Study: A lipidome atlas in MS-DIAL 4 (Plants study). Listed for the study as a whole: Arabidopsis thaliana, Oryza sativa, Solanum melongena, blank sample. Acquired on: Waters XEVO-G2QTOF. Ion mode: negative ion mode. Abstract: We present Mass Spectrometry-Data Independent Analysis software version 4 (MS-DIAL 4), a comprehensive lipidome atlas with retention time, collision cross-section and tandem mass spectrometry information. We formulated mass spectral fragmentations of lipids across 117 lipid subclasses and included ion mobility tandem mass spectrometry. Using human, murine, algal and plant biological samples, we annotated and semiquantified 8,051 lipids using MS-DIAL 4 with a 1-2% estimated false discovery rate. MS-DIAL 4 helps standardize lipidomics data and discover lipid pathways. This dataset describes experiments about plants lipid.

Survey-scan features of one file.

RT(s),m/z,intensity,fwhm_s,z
861,303.9366,3.8e2,6,-
862,207.8357,2.7e2,2,-
862,205.8416,2.9e2,2,-
862,231.9311,2.8e2,2,-
862,144.8857,2.9e2,2,-
862,323.9957,2.6e2,2,-
863,322.7183,4.6e2,1,-
863,130.0402,3.3e2,2,-
863,142.8818,2.6e2,5,-
864,215.8676,3.8e2,1,-
864,249.9861,2.8e2,2,-
865,257.8194,6.7e2,3,-
865,320.7178,3.8e2,3,-
865,187.8616,3.5e2,4,-
865,160.8440,3.3e2,2,-
865,205.8449,3.2e2,2,-
865,249.9795,2.8e2,2,-
865,221.8453,5.4e2,2,-
865,189.8586,3.3e2,4,-
865,210.9499,5.1e2,2,-
865,313.9690,4.3e2,2,-
865,174.9597,2.8e2,2,-
865,256.9533,6.4e2,4,-
866,144.8838,2.9e2,2,-
866,299.0038,2.5e2,2,-
866,144.9235,3.7e2,3,-
866,324.7144,2.4e2,4,-
867,146.9394,4.3e2,2,-
867,150.0701,3.0e2,4,-
867,229.8753,2.9e2,6,-
867,125.8738,4.3e2,3,-
867,160.8395,3.2e2,2,-
867,256.9561,7.3e2,3,-
867,124.0517,4.0e2,1,-
867,305.9356,3.4e2,2,-
867,144.8786,3.0e2,3,-
868,320.7127,2.9e2,2,-
868,144.9259,3.6e2,2,-
